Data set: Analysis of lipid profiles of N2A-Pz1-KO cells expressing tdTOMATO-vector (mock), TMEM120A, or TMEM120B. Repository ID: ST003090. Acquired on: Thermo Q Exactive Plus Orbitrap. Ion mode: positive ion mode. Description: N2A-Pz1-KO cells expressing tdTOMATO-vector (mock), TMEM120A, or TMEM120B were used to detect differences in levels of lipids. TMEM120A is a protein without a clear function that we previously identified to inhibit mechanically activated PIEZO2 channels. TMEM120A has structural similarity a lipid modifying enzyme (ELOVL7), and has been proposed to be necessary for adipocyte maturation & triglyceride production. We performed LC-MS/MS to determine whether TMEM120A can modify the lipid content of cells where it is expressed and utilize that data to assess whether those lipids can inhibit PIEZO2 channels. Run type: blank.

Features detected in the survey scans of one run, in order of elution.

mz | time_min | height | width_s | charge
440.373 | 9.29 | 3.0e4 | 14 | -
544.384 | 9.29 | 1.8e4 | 15 | -
382.308 | 9.29 | 1.6e4 | 10 | -
472.399 | 9.29 | 1.4e4 | 16 | -
402.321 | 9.29 | 2.1e4 | 15 | -
391.361 | 9.29 | 1.5e4 | 11 | -
329.172 | 9.30 | 1.4e4 | 14 | -
408.310 | 9.31 | 5.8e4 | 14 | -
510.334 | 9.31 | 3.5e4 | 11 | -
575.457 | 9.31 | 2.9e4 | 13 | -
429.318 | 9.31 | 2.7e4 | 17 | -
375.250 | 9.31 | 2.0e4 | 20 | -
331.303 | 9.32 | 2.9e4 | 17 | -
521.384 | 9.32 | 2.3e4 | 7 | 2
363.286 | 9.32 | 2.3e4 | 17 | -
398.326 | 9.32 | 1.9e4 | 25 | -
399.358 | 9.33 | 2.6e4 | 12 | -
313.365 | 9.33 | 2.4e4 | 11 | -
394.295 | 9.33 | 2.3e4 | 18 | -
397.201 | 9.33 | 2.2e4 | 10 | -
307.190 | 9.34 | 5.6e4 | 17 | -
576.332 | 9.34 | 4.5e4 | 12 | 1
506.253 | 9.34 | 3.2e4 | 10 | 1
396.323 | 9.34 | 2.0e4 | 11 | -
343.188 | 9.35 | 5.4e4 | 13 | -
489.227 | 9.35 | 2.6e4 | 10 | -
590.347 | 9.35 | 2.5e4 | 10 | -
343.197 | 9.35 | 2.1e4 | 14 | -
341.268 | 9.35 | 1.8e4 | 21 | -
431.238 | 9.35 | 1.8e4 | 21 | -
409.314 | 9.35 | 1.7e4 | 12 | -
426.394 | 9.35 | 1.6e4 | 25 | -
532.407 | 9.36 | 4.0e4 | 13 | 1
499.371 | 9.36 | 2.2e4 | 14 | 2
410.362 | 9.36 | 1.6e4 | 4 | -
373.350 | 9.36 | 4.2e4 | 19 | -
386.362 | 9.36 | 3.5e4 | 33 | -
422.326 | 9.36 | 2.1e4 | 12 | -
340.254 | 9.36 | 1.6e4 | 19 | -
468.441 | 9.37 | 1.5e4 | 12 | -
305.247 | 9.38 | 3.2e4 | 25 | -
322.209 | 9.38 | 2.3e4 | 12 | -
455.457 | 9.38 | 2.0e4 | 14 | -
500.358 | 9.39 | 1.6e4 | 6 | -
376.318 | 9.40 | 5.6e4 | 13 | -
441.441 | 9.40 | 2.3e4 | 15 | -
313.187 | 9.40 | 1.7e4 | 9 | -
344.984 | 9.40 | 1.5e4 | 9 | -
385.292 | 9.42 | 2.9e4 | 15 | -
477.358 | 9.42 | 2.0e4 | 9 | -
315.337 | 9.42 | 1.9e4 | 12 | -
397.271 | 9.42 | 1.9e4 | 16 | -
482.456 | 9.42 | 1.6e4 | 12 | -
400.248 | 9.42 | 4.1e4 | 12 | -
457.436 | 9.43 | 1.6e4 | 9 | -
337.329 | 9.44 | 3.1e4 | 11 | -
360.347 | 9.44 | 2.3e4 | 20 | -
892.656 | 9.44 | 1.5e4 | 12 | -
475.297 | 9.45 | 5.3e4 | 12 | 1
392.313 | 9.45 | 3.2e4 | 11 | -
363.310 | 9.46 | 4.7e4 | 15 | -
378.175 | 9.46 | 1.7e4 | 11 | -
387.310 | 9.46 | 1.5e4 | 18 | -
450.415 | 9.48 | 3.5e4 | 13 | -
419.282 | 9.48 | 2.3e4 | 11 | -
408.368 | 9.48 | 1.8e4 | 23 | -
342.308 | 9.48 | 1.6e4 | 23 | -
389.229 | 9.48 | 1.6e4 | 16 | -
430.389 | 9.48 | 5.0e4 | 13 | 1
492.323 | 9.48 | 3.8e4 | 9 | -
308.227 | 9.48 | 2.1e4 | 24 | -
404.337 | 9.48 | 1.6e4 | 41 | -
393.128 | 9.48 | 1.6e4 | 11 | -
527.317 | 9.48 | 1.5e4 | 7 | -
436.399 | 9.48 | 1.4e4 | 10 | -
400.378 | 9.49 | 3.2e4 | 27 | -
464.431 | 9.49 | 2.8e4 | 17 | -
403.244 | 9.49 | 2.3e4 | 17 | -
576.417 | 9.49 | 2.0e4 | 10 | -
496.339 | 9.49 | 1.8e4 | 13 | -
647.011 | 9.49 | 1.5e4 | 20 | -
399.394 | 9.49 | 1.5e4 | 11 | -
471.452 | 9.49 | 1.4e4 | 10 | -
500.358 | 9.49 | 1.4e4 | 3 | -
458.163 | 9.50 | 2.0e4 | 11 | -
372.274 | 9.50 | 1.8e4 | 32 | -
448.229 | 9.50 | 1.6e4 | 21 | -
562.402 | 9.50 | 1.4e4 | 9 | -
406.138 | 9.51 | 2.8e4 | 10 | -
413.232 | 9.51 | 2.7e4 | 13 | -
390.169 | 9.51 | 1.8e4 | 13 | -
415.389 | 9.51 | 1.6e4 | 6 | -
597.911 | 9.51 | 1.5e4 | 7 | -
329.211 | 9.51 | 1.4e4 | 8 | -
418.295 | 9.52 | 2.8e4 | 10 | -
433.331 | 9.52 | 1.9e4 | 23 | -
652.004 | 9.52 | 1.5e4 | 11 | -
616.444 | 9.52 | 1.4e4 | 7 | -
457.159 | 9.53 | 5.6e4 | 12 | -
526.314 | 9.53 | 4.7e4 | 10 | -
